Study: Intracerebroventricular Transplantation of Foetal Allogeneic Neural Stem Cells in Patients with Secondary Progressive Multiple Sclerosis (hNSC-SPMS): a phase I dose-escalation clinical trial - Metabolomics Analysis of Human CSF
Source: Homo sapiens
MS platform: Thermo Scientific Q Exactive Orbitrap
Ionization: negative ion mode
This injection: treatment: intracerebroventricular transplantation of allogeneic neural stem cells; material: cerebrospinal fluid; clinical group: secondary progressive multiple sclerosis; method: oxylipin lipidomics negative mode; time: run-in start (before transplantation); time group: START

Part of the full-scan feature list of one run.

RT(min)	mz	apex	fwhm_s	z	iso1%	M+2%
1.50	284.9557	2.7e4	5	-	-	-
1.50	327.8621	2.5e4	7	-	-	-
1.50	263.1518	2.1e4	23	-	-	-
1.50	447.9182	2.1e4	5	-	-	-
1.51	224.0313	6.4e4	2	-	-	-
1.51	403.9722	4.3e4	8	-	-	-
1.51	210.1245	3.2e4	65	-	-	-
1.51	214.0247	2.9e4	4	-	-	-
1.51	347.9198	2.8e4	6	-	-	-
1.51	293.8824	2.5e4	5	-	-	-
1.51	337.8910	2.1e4	5	-	-	-
1.51	500.0907	2.0e4	4	-	-	-
1.52	266.1514	2.1e4	16	-	-	-
1.53	165.0661	9.5e4	68	-	-	-
1.53	108.0442	7.6e4	67	-	-	-
1.53	129.0659	4.7e4	61	-	-	-
1.54	241.1194	3.9e4	65	-	-	-
1.54	198.9359	2.2e4	6	-	-	-
1.54	250.1562	2.0e4	8	-	-	-
1.54	139.0867	3.0e4	68	-	-	-
1.54	238.1198	2.9e4	43	-	-	-
1.54	172.0972	2.7e4	26	-	-	-
1.54	250.1199	2.5e4	21	-	-	-
1.54	256.1305	2.5e4	25	-	-	-
1.55	140.0707	1.2e5	88	-	-	-
1.55	152.0820	4.1e4	66	-	-	-
1.56	137.0710	2.0e5	71	-	-	-
1.56	149.0711	1.5e5	71	-	-	-
1.56	155.0817	1.4e5	66	-	-	-
1.56	215.0095	4.6e4	150	-	-	-
1.56	152.0708	3.2e4	76	-	-	-
1.56	202.1081	3.0e4	67	-	-	-
1.56	175.0870	2.6e4	45	-	-	-
1.56	223.1086	2.6e4	40	-	-	-
1.56	177.1027	2.4e4	48	-	-	-
1.56	180.1136	2.4e4	47	-	-	-
1.56	200.0826	2.1e4	8	-	-	-
1.56	192.1138	4.5e4	66	-	-	-
1.56	179.0931	3.8e4	65	-	-	-
1.56	225.1243	3.4e4	56	-	-	-
1.56	132.0444	2.5e4	57	-	-	-
1.56	237.1357	2.1e4	2	-	-	-
1.56	204.9659	2.1e4	7	-	-	-
1.57	182.0817	3.7e4	93	-	-	-
1.57	152.9037	2.0e4	4	-	-	-
1.58	169.0975	7.8e4	69	-	-	-
1.58	157.0611	4.2e4	64	-	-	-
1.58	234.1248	3.9e4	66	-	-	-
1.58	176.9979	2.1e4	3	-	-	-
1.58	212.0936	2.0e4	7	-	-	-
1.58	225.8972	2.9e4	14	-	-	-
1.58	260.1156	2.6e4	11	-	-	-
1.59	190.9493	2.3e4	23	-	-	-
1.61	251.1152	2.6e4	34	-	-	-
1.61	596.0107	2.3e4	4	-	-	-
1.61	156.9985	2.2e4	8	-	-	-
1.61	271.2282	2.1e4	6	-	-	-
1.61	142.0611	2.0e4	4	-	-	-
1.62	126.0549	1.5e5	73	-	-	-
1.62	253.9552	7.2e4	69	-	-	-
1.62	198.0880	4.2e4	67	-	-	-
1.62	183.9123	3.6e4	51	-	-	-
1.62	232.1092	3.2e4	66	-	-	-
1.62	264.1356	2.4e4	10	-	-	-
1.62	134.9869	2.2e4	3	-	-	-
1.62	156.0769	2.2e4	12	-	-	-
1.62	447.0645	2.1e4	11	-	-	-
1.62	207.9308	1.7e5	61	-	-	-
1.62	235.9261	1.6e5	68	-	-	-
1.62	146.9377	1.3e5	66	-	-	-
1.62	297.9011	2.7e4	18	-	-	-
1.62	229.0687	2.3e4	9	-	-	-
1.62	114.0742	2.2e4	11	-	-	-
1.63	179.9356	8.4e4	56	-	-	-
1.63	102.9475	4.6e4	59	-	-	-
1.63	161.8932	4.1e4	147	-	-	-
1.64	195.0771	3.7e4	64	-	-	-
1.64	150.0300	2.9e4	28	-	-	-
1.64	585.9818	2.7e4	36	-	-	-
1.65	224.1039	3.6e4	61	-	-	-
1.65	136.8931	3.2e4	4	-	-	-
1.65	307.8561	2.7e4	20	-	-	-
1.65	200.0825	2.1e4	18	-	-	-
1.66	140.0819	3.2e4	66	-	-	-
1.66	187.0065	2.6e5	12	1	8	-
1.66	208.1088	7.9e4	68	-	-	-
1.66	185.0926	3.2e4	62	-	-	-
1.66	387.0977	2.3e4	11	-	-	-
1.66	257.1760	2.3e4	17	-	-	-
1.67	119.0603	5.3e4	72	-	-	-
1.67	237.0993	3.0e4	30	-	-	-
1.67	176.0459	2.7e4	22	-	-	-
1.68	192.0774	6.9e4	65	-	-	-
1.68	365.8883	2.0e4	11	-	-	-
1.68	265.1309	2.0e4	3	-	-	-
1.68	171.0768	4.2e4	60	-	-	-
1.68	205.0979	2.6e4	47	-	-	-
1.68	596.0106	2.5e4	4	-	-	-
1.68	116.0342	2.5e4	30	-	-	-
1.68	207.1247	2.4e4	45	-	-	-
1.69	138.0550	1.3e5	69	-	-	-
1.69	146.0238	2.4e4	5	-	-	-
1.69	196.0723	2.2e4	19	-	-	-
1.69	181.0723	2.0e4	12	-	-	-
1.70	117.0447	2.8e4	53	-	-	-
1.70	256.1305	2.3e4	6	-	-	-
1.70	140.0343	2.0e4	6	-	-	-
1.70	194.0930	1.3e5	64	-	-	-
1.70	183.0769	7.2e4	67	-	-	-
1.70	239.9031	6.1e4	60	-	-	-
1.70	151.0868	6.0e4	68	-	-	-
1.70	170.0928	4.6e4	62	-	-	-
1.71	153.0661	9.9e4	69	-	-	-
1.71	182.0929	8.5e4	66	-	-	-
1.71	119.0337	8.1e4	19	-	-	-
1.71	212.1039	3.1e4	58	-	-	-
1.71	141.0296	2.9e4	41	-	-	-
1.71	309.8568	2.4e4	20	-	-	-
1.71	229.0686	2.2e4	5	-	-	-
1.71	118.9316	2.2e4	27	-	-	-
1.71	229.8742	2.2e4	3	-	-	-
1.72	125.0709	2.1e5	65	-	-	-
1.72	136.0158	3.0e4	8	-	-	-
1.72	198.9360	2.6e4	16	-	-	-
1.72	155.9019	2.0e4	9	-	-	-
1.72	197.0927	5.6e4	69	-	-	-
1.72	135.0190	2.5e4	15	-	-	-
1.72	248.1154	2.1e4	10	-	-	-
1.72	239.1402	2.1e4	3	-	-	-
1.73	206.0932	9.3e4	65	-	-	-
1.73	105.0446	7.4e4	73	-	-	-
1.73	111.0552	5.8e4	68	-	-	-
1.73	118.0498	5.8e4	69	-	-	-
1.73	169.0611	4.6e4	65	-	-	-
1.73	177.0663	3.7e4	64	-	-	-
1.73	143.0816	3.5e4	58	-	-	-
1.73	172.0509	3.0e4	25	-	-	-
1.73	231.9675	2.9e4	59	-	-	-
1.73	158.0352	2.6e4	26	-	-	-
1.73	122.0237	2.3e4	52	-	-	-
1.73	213.0885	2.3e4	15	-	-	-
1.74	136.8910	3.0e4	46	-	-	-
1.74	137.0458	2.5e4	22	-	-	-
1.74	151.0392	4.6e4	11	-	-	-
1.74	181.0613	2.6e4	26	-	-	-
1.74	250.1199	2.4e4	13	-	-	-
1.74	162.8383	2.3e4	10	-	-	-
1.74	246.1250	2.2e4	14	-	-	-
1.74	266.1514	2.0e4	4	-	-	-
1.75	310.8545	3.2e4	48	-	-	-
1.75	281.9503	2.9e4	37	-	-	-
1.75	160.8412	2.3e4	17	-	-	-
1.75	263.1153	2.3e4	11	-	-	-
1.76	135.0553	1.0e5	67	-	-	-
1.76	143.0453	9.8e4	76	-	-	-
1.76	236.1041	4.4e4	65	-	-	-
1.76	149.0347	3.4e4	33	-	-	-
1.76	138.0298	3.3e4	34	-	-	-
1.76	242.1047	3.0e4	25	-	-	-
1.76	163.0506	2.8e4	52	-	-	-
1.76	123.9453	2.7e4	40	-	-	-
1.76	195.0883	2.5e4	24	-	-	-
1.76	173.0714	2.3e4	4	-	-	-
1.76	245.9833	2.0e4	14	-	-	-
1.76	222.0884	4.3e4	63	-	-	-
1.76	156.0658	3.9e4	63	-	-	-
1.76	161.0712	3.8e4	67	-	-	-
1.76	205.0727	3.5e4	30	-	-	-
1.76	208.0725	2.3e4	10	-	-	-
1.77	167.0818	1.0e5	69	-	-	-
1.77	141.0660	9.4e4	71	-	-	-
1.77	138.0663	8.8e4	67	-	-	-
1.77	209.1041	3.1e4	62	-	-	-
1.77	596.0110	2.3e4	6	-	-	-
1.77	271.2283	2.3e4	7	-	-	-
1.78	220.1090	6.7e4	65	-	-	-
1.78	193.0977	4.3e4	71	-	-	-
1.78	151.0617	3.2e4	36	-	-	-
1.78	174.0775	2.7e4	21	-	-	-
1.78	129.0295	2.1e4	20	-	-	-
1.78	221.1042	6.2e4	64	-	-	-
1.78	232.9978	5.3e4	141	-	-	-
1.78	164.9304	4.0e4	68	-	-	-
1.78	210.0882	3.9e4	61	-	-	-
1.78	230.1046	3.9e4	35	-	-	-
1.78	191.0568	3.0e4	28	-	-	-
1.78	103.0136	2.2e4	5	-	-	-
1.79	123.0553	2.3e5	72	-	-	-
1.79	164.0822	1.9e5	69	-	-	-
1.79	163.0869	7.3e4	68	-	-	-
1.79	247.1201	5.5e4	65	-	-	-
1.79	233.1044	5.2e4	65	-	-	-
1.79	145.9298	4.6e4	65	-	-	-
1.79	131.0604	4.6e4	67	-	-	-
1.79	249.1358	3.3e4	63	-	-	-
1.79	180.0772	7.3e4	64	-	-	-
1.79	235.1200	5.6e4	62	-	-	-
1.79	190.0617	3.2e4	33	-	-	-
1.79	260.1156	2.8e4	18	-	-	-
1.79	272.1158	2.1e4	6	-	-	-
